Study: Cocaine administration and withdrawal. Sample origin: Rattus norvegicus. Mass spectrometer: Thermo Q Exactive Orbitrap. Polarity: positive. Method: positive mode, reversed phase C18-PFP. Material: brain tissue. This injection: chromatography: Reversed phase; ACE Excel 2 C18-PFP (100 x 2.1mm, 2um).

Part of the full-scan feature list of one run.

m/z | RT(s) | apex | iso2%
84.2 | 40 | 5.0e4 | -
330.9 | 40 | 4.8e4 | -
406.6 | 40 | 3.2e4 | -
306.9 | 40 | 1.4e5 | -
300.0 | 40 | 1.0e5 | -
362.7 | 40 | 8.4e4 | -
326.3 | 40 | 8.3e4 | -
305.8 | 40 | 6.5e4 | -
276.3 | 40 | 6.2e4 | -
295.0 | 40 | 5.3e4 | -
299.8 | 40 | 1.1e5 | -
334.0 | 40 | 1.1e5 | -
187.2 | 40 | 9.8e4 | -
294.8 | 40 | 6.9e4 | -
291.2 | 40 | 4.7e4 | -
332.1 | 41 | 1.5e5 | -
265.2 | 41 | 1.2e5 | -
367.8 | 41 | 1.2e5 | -
356.1 | 41 | 9.6e4 | -
374.8 | 41 | 8.2e4 | -
319.9 | 41 | 7.7e4 | -
174.2 | 41 | 7.1e4 | -
333.2 | 41 | 5.8e4 | -
245.8 | 41 | 3.6e4 | -
465.7 | 41 | 1.1e5 | -
339.1 | 41 | 9.6e4 | -
252.2 | 41 | 9.2e4 | -
378.1 | 41 | 8.6e4 | -
481.8 | 41 | 7.3e4 | -
472.8 | 41 | 6.9e4 | 24
338.0 | 41 | 4.6e4 | -
448.9 | 41 | 4.1e4 | -
373.9 | 41 | 3.6e4 | -
284.4 | 41 | 3.2e4 | -
181.0 | 41 | 1.5e5 | -
188.0 | 41 | 1.4e5 | -
202.0 | 41 | 1.3e5 | -
195.0 | 41 | 1.2e5 | -
247.2 | 41 | 1.2e5 | -
261.1 | 41 | 9.7e4 | -
349.2 | 41 | 9.3e4 | -
352.9 | 41 | 8.8e4 | -
152.2 | 41 | 7.3e4 | -
201.3 | 41 | 7.1e4 | -
268.1 | 41 | 6.0e4 | -
472.0 | 41 | 4.9e4 | -
358.9 | 41 | 4.8e4 | -
383.8 | 41 | 4.7e4 | -
177.1 | 41 | 4.0e4 | -
284.0 | 41 | 3.3e4 | -
302.0 | 42 | 1.5e5 | -
159.1 | 42 | 7.3e4 | -
197.1 | 42 | 5.8e4 | -
179.1 | 42 | 3.6e4 | -
214.1 | 42 | 3.6e4 | -
368.9 | 42 | 3.3e4 | -
399.5 | 42 | 3.2e4 | -
489.9 | 42 | 8.1e4 | -
119.2 | 42 | 4.2e4 | -
774.5 | 42 | 3.3e4 | -
304.3 | 43 | 1.3e5 | -
836.6 | 43 | 1.2e5 | -
529.9 | 43 | 1.1e5 | -
282.1 | 43 | 8.7e4 | -
494.6 | 43 | 6.2e4 | -
262.1 | 43 | 5.3e4 | -
602.8 | 43 | 4.6e4 | -
155.2 | 43 | 3.2e4 | -
403.0 | 43 | 1.4e5 | 12
701.2 | 43 | 1.4e5 | -
196.0 | 43 | 1.3e5 | -
643.8 | 43 | 7.2e4 | -
374.2 | 43 | 6.7e4 | -
715.8 | 43 | 6.5e4 | -
698.4 | 43 | 5.6e4 | -
665.5 | 43 | 5.4e4 | -
323.5 | 43 | 5.4e4 | -
342.1 | 43 | 5.0e4 | -
266.1 | 43 | 4.6e4 | -
648.7 | 43 | 1.2e5 | -
446.0 | 43 | 1.1e5 | -
787.7 | 43 | 1.0e5 | -
134.1 | 43 | 6.2e4 | -
272.2 | 43 | 4.5e4 | -
157.2 | 43 | 4.4e4 | -
182.1 | 43 | 3.6e4 | -
328.1 | 44 | 1.4e5 | -
206.9 | 44 | 7.9e4 | -
786.9 | 44 | 7.5e4 | -
194.3 | 44 | 3.5e4 | -
219.1 | 44 | 6.9e4 | -
417.0 | 44 | 5.4e4 | -
302.8 | 44 | 4.3e4 | -
964.6 | 44 | 4.0e4 | -
504.0 | 45 | 7.1e4 | -
581.3 | 45 | 5.8e4 | -
239.2 | 45 | 1.0e5 | -
126.0 | 45 | 8.0e4 | -
620.0 | 45 | 7.9e4 | 14
237.2 | 45 | 4.2e4 | -
477.3 | 45 | 3.8e4 | -
289.2 | 45 | 3.3e4 | -
580.6 | 45 | 3.2e4 | -
863.7 | 45 | 1.4e5 | -
846.8 | 45 | 1.1e5 | -
190.1 | 46 | 1.5e5 | -
161.1 | 46 | 1.1e5 | -
238.1 | 46 | 1.1e5 | -
218.2 | 46 | 4.5e4 | -
266.1 | 46 | 1.0e5 | -
223.1 | 46 | 6.2e4 | -
220.1 | 46 | 3.8e4 | -
301.4 | 46 | 3.3e4 | -
525.3 | 47 | 1.4e5 | -
235.2 | 47 | 1.3e5 | -
311.2 | 47 | 5.6e4 | 8
369.9 | 47 | 5.6e4 | -
596.7 | 47 | 5.0e4 | -
277.2 | 47 | 3.9e4 | -
314.9 | 47 | 5.5e4 | -
353.0 | 47 | 4.5e4 | -
224.2 | 47 | 3.5e4 | -
330.0 | 47 | 3.2e4 | -
255.0 | 47 | 1.6e5 | -
526.9 | 47 | 6.7e4 | -
562.0 | 47 | 5.4e4 | -
527.8 | 47 | 4.5e4 | -
775.6 | 48 | 1.6e5 | -
525.9 | 48 | 1.0e5 | -
309.1 | 48 | 4.6e4 | -
486.0 | 48 | 6.5e4 | -
812.0 | 48 | 3.5e4 | -
348.9 | 49 | 5.8e4 | -
365.3 | 49 | 4.6e4 | -
678.8 | 49 | 1.6e5 | 14
990.8 | 49 | 8.1e4 | 14
503.8 | 49 | 6.8e4 | -
276.2 | 49 | 5.7e4 | -
602.8 | 49 | 7.3e4 | 26
325.0 | 49 | 6.9e4 | 23
577.5 | 49 | 4.8e4 | -
565.0 | 49 | 4.7e4 | -
306.1 | 50 | 8.4e4 | -
360.2 | 50 | 6.1e4 | -
809.9 | 50 | 4.5e4 | -
115.2 | 51 | 4.1e4 | -
123.1 | 51 | 1.5e5 | -
295.1 | 51 | 6.7e4 | -
212.2 | 51 | 6.1e4 | -
133.2 | 51 | 3.5e4 | -
168.1 | 52 | 1.0e5 | -
135.1 | 52 | 9.9e4 | -
130.2 | 53 | 7.2e4 | -
351.2 | 53 | 7.0e4 | -
666.0 | 53 | 1.3e5 | -
648.8 | 53 | 1.1e5 | 9
129.2 | 53 | 8.0e4 | -
764.8 | 53 | 5.7e4 | 14
683.3 | 54 | 1.3e5 | -
267.2 | 54 | 7.5e4 | -
143.1 | 54 | 4.3e4 | -
337.2 | 54 | 4.3e4 | -
249.2 | 55 | 6.4e4 | -
212.1 | 55 | 4.6e4 | -
416.8 | 55 | 1.1e5 | 6
257.1 | 56 | 5.8e4 | -
277.2 | 56 | 4.5e4 | -
348.2 | 56 | 3.4e4 | -
174.2 | 56 | 1.1e5 | -
141.1 | 56 | 9.4e4 | -
348.3 | 56 | 5.2e4 | -
256.1 | 56 | 4.7e4 | -
666.1 | 56 | 1.1e5 | -
154.1 | 56 | 8.0e4 | -
648.8 | 56 | 7.3e4 | -
720.0 | 56 | 4.1e4 | -
247.2 | 56 | 3.8e4 | -
320.3 | 56 | 3.5e4 | -
534.1 | 57 | 8.0e4 | -
207.1 | 57 | 6.0e4 | -
177.2 | 58 | 5.3e4 | -
360.9 | 58 | 5.1e4 | -
724.8 | 58 | 4.0e4 | -
521.8 | 58 | 3.6e4 | -
360.4 | 59 | 6.8e4 | -
202.1 | 59 | 3.2e4 | -
261.8 | 59 | 8.2e4 | -
311.9 | 59 | 5.2e4 | -
265.1 | 59 | 4.2e4 | -
910.0 | 59 | 3.8e4 | -
112.2 | 59 | 3.6e4 | -
159.2 | 59 | 3.4e4 | -
91.2 | 59 | 5.0e4 | -
212.1 | 59 | 4.2e4 | -
425.0 | 59 | 3.9e4 | -
157.2 | 60 | 5.3e4 | -
946.1 | 60 | 7.9e4 | 25
182.0 | 60 | 7.0e4 | -
219.1 | 60 | 6.4e4 | -
648.8 | 61 | 5.3e4 | -
926.8 | 61 | 5.0e4 | -
238.2 | 61 | 3.6e4 | -
148.1 | 61 | 1.1e5 | -
837.6 | 61 | 4.3e4 | -
166.1 | 61 | 3.8e4 | -
273.9 | 61 | 3.4e4 | -
217.1 | 62 | 1.3e5 | -
164.1 | 62 | 9.1e4 | -
113.1 | 62 | 8.8e4 | -
181.2 | 62 | 6.0e4 | -
104.2 | 62 | 5.9e4 | -
245.1 | 62 | 9.3e4 | -
324.1 | 62 | 4.0e4 | -
810.8 | 63 | 1.5e5 | 11
856.4 | 63 | 5.4e4 | -
855.5 | 63 | 3.6e4 | -
300.2 | 63 | 3.9e4 | -
252.2 | 64 | 1.3e5 | 8
168.1 | 64 | 1.1e5 | -
167.1 | 64 | 5.0e4 | -
230.0 | 64 | 4.6e4 | -
666.1 | 64 | 4.5e4 | -
503.2 | 64 | 4.0e4 | -
338.8 | 65 | 1.6e5 | -
203.2 | 65 | 1.1e5 | -
997.4 | 65 | 7.3e4 | -
882.1 | 65 | 4.1e4 | -
332.2 | 65 | 3.9e4 | -
501.1 | 65 | 3.7e4 | -
192.2 | 65 | 3.4e4 | -
344.9 | 65 | 4.8e4 | -
929.6 | 65 | 4.4e4 | -
313.9 | 65 | 4.3e4 | -
352.9 | 66 | 1.0e5 | 6
186.1 | 66 | 9.1e4 | -
187.0 | 66 | 6.3e4 | -
841.1 | 66 | 4.3e4 | -
927.3 | 66 | 4.3e4 | -
996.2 | 66 | 4.2e4 | -
343.7 | 66 | 3.8e4 | -
838.7 | 66 | 3.7e4 | -
210.2 | 66 | 3.7e4 | -
857.6 | 66 | 3.3e4 | -
185.1 | 66 | 1.5e5 | -
503.7 | 66 | 9.8e4 | -
849.2 | 66 | 4.6e4 | -
488.4 | 66 | 1.5e5 | -
656.6 | 66 | 9.5e4 | -
327.9 | 66 | 8.4e4 | -
992.8 | 66 | 6.5e4 | 17
655.8 | 66 | 6.3e4 | -
931.0 | 66 | 5.4e4 | -
327.1 | 66 | 3.8e4 | -
917.3 | 66 | 3.6e4 | -
107.2 | 67 | 1.0e5 | -
304.2 | 67 | 9.0e4 | -
136.2 | 67 | 8.6e4 | -
212.9 | 67 | 7.4e4 | -
349.3 | 67 | 6.7e4 | -
930.5 | 67 | 3.3e4 | -
701.6 | 67 | 1.5e5 | -
394.8 | 67 | 1.2e5 | 9
196.1 | 67 | 8.0e4 | -
296.9 | 67 | 6.6e4 | 26
346.8 | 67 | 4.5e4 | -
922.3 | 67 | 4.3e4 | -
944.8 | 67 | 4.0e4 | -
869.0 | 67 | 3.9e4 | -
212.3 | 67 | 3.6e4 | -
860.4 | 67 | 3.5e4 | -
700.9 | 67 | 7.8e4 | -
365.8 | 67 | 5.9e4 | -
301.9 | 67 | 4.4e4 | -
301.2 | 67 | 3.9e4 | -
532.8 | 67 | 3.5e4 | -
261.2 | 68 | 9.1e4 | -
345.7 | 68 | 8.0e4 | -
123.1 | 68 | 1.5e5 | -
250.2 | 68 | 8.6e4 | -
415.4 | 68 | 6.1e4 | -
262.2 | 68 | 5.7e4 | -
344.2 | 68 | 4.9e4 | -
215.2 | 68 | 4.1e4 | -
286.1 | 68 | 3.4e4 | -
288.9 | 68 | 3.2e4 | -
113.3 | 69 | 5.3e4 | -
238.1 | 69 | 3.9e4 | -
990.2 | 69 | 8.6e4 | -
88.2 | 70 | 6.4e4 | -
80.2 | 70 | 5.2e4 | -
224.2 | 70 | 4.9e4 | -
336.4 | 70 | 3.4e4 | -
194.3 | 71 | 3.4e4 | -
210.0 | 71 | 3.3e4 | -
596.4 | 72 | 4.3e4 | -
585.6 | 72 | 3.3e4 | -
324.0 | 72 | 7.8e4 | -
577.1 | 72 | 3.5e4 | -
228.2 | 72 | 3.7e4 | -
594.1 | 72 | 3.5e4 | -
675.8 | 73 | 1.4e5 | -
666.5 | 73 | 1.3e5 | -
667.2 | 73 | 1.3e5 | 19
677.7 | 73 | 5.0e4 | -
286.2 | 73 | 4.1e4 | -
684.4 | 73 | 4.1e4 | 25
657.2 | 73 | 3.2e4 | -
649.0 | 73 | 1.1e5 | -
766.6 | 73 | 3.6e4 | -
765.5 | 74 | 4.1e4 | -
758.8 | 74 | 3.7e4 | -
346.1 | 74 | 1.5e5 | -
318.1 | 74 | 1.2e5 | -
258.1 | 74 | 7.7e4 | -
144.3 | 74 | 6.9e4 | -
729.8 | 74 | 6.5e4 | -
738.3 | 74 | 5.8e4 | -
758.5 | 74 | 4.8e4 | -
896.7 | 74 | 4.0e4 | 18
766.3 | 74 | 3.7e4 | -
406.1 | 74 | 3.5e4 | -
811.0 | 75 | 1.0e5 | 15
819.3 | 75 | 7.4e4 | -
730.7 | 75 | 6.5e4 | -
972.9 | 75 | 6.1e4 | -
846.7 | 75 | 4.6e4 | -
325.1 | 75 | 4.2e4 | -
341.9 | 75 | 3.6e4 | -
831.0 | 75 | 3.2e4 | 22
279.4 | 75 | 7.5e4 | -
985.9 | 75 | 7.4e4 | 12
360.2 | 75 | 6.6e4 | -
999.7 | 75 | 6.0e4 | -
904.7 | 75 | 4.5e4 | -
158.2 | 75 | 3.2e4 | -
147.1 | 76 | 1.4e5 | -
999.3 | 76 | 1.2e5 | -
893.2 | 76 | 6.5e4 | -
974.0 | 76 | 6.1e4 | -
892.0 | 76 | 4.4e4 | -
138.4 | 76 | 4.1e4 | -
478.3 | 76 | 8.3e4 | 9
281.9 | 76 | 4.7e4 | -
391.1 | 76 | 1.1e5 | 6
221.2 | 76 | 1.0e5 | -
96.2 | 76 | 5.8e4 | -
442.2 | 76 | 4.6e4 | -
177.2 | 76 | 4.3e4 | -
368.3 | 77 | 6.6e4 | -
161.4 | 77 | 6.1e4 | -
269.2 | 77 | 4.4e4 | -
353.1 | 77 | 9.6e4 | -
464.8 | 77 | 8.7e4 | -
208.2 | 77 | 7.4e4 | -
200.2 | 77 | 4.5e4 | -
129.3 | 77 | 4.0e4 | -
387.1 | 78 | 1.6e5 | -
279.3 | 78 | 8.9e4 | -
193.1 | 78 | 8.6e4 | -
148.2 | 78 | 7.3e4 | -
576.3 | 78 | 4.7e4 | -
442.5 | 78 | 4.8e4 | -
189.3 | 79 | 4.3e4 | -
433.6 | 79 | 4.3e4 | -
276.2 | 79 | 3.8e4 | -
157.2 | 79 | 3.7e4 | -
113.2 | 79 | 3.6e4 | -
673.5 | 79 | 1.4e5 | -
429.0 | 79 | 1.4e5 | -
330.0 | 79 | 1.2e5 | -
366.2 | 80 | 1.1e5 | -
670.4 | 80 | 8.7e4 | -
370.2 | 80 | 6.5e4 | -
667.9 | 80 | 5.1e4 | -
165.2 | 80 | 8.4e4 | -
325.2 | 80 | 3.4e4 | -
298.8 | 80 | 9.9e4 | -
206.3 | 81 | 8.2e4 | -
201.2 | 81 | 4.7e4 | -
203.2 | 81 | 3.9e4 | -
376.8 | 81 | 3.5e4 | -
278.2 | 81 | 9.3e4 | -
400.0 | 81 | 4.8e4 | -
361.2 | 81 | 1.3e5 | -
387.1 | 81 | 1.3e5 | 16
255.2 | 81 | 5.0e4 | -
425.2 | 81 | 3.3e4 | -
174.2 | 82 | 1.4e5 | -
96.3 | 82 | 7.2e4 | -
353.7 | 82 | 6.5e4 | -
530.3 | 82 | 3.6e4 | -
280.2 | 82 | 1.4e5 | -
383.1 | 82 | 1.3e5 | -
440.0 | 82 | 1.2e5 | -
151.0 | 82 | 1.2e5 | -
293.6 | 82 | 5.9e4 | -
101.2 | 82 | 4.4e4 | -
408.0 | 82 | 3.5e4 | -
333.2 | 82 | 3.5e4 | -
150.3 | 83 | 8.2e4 | -
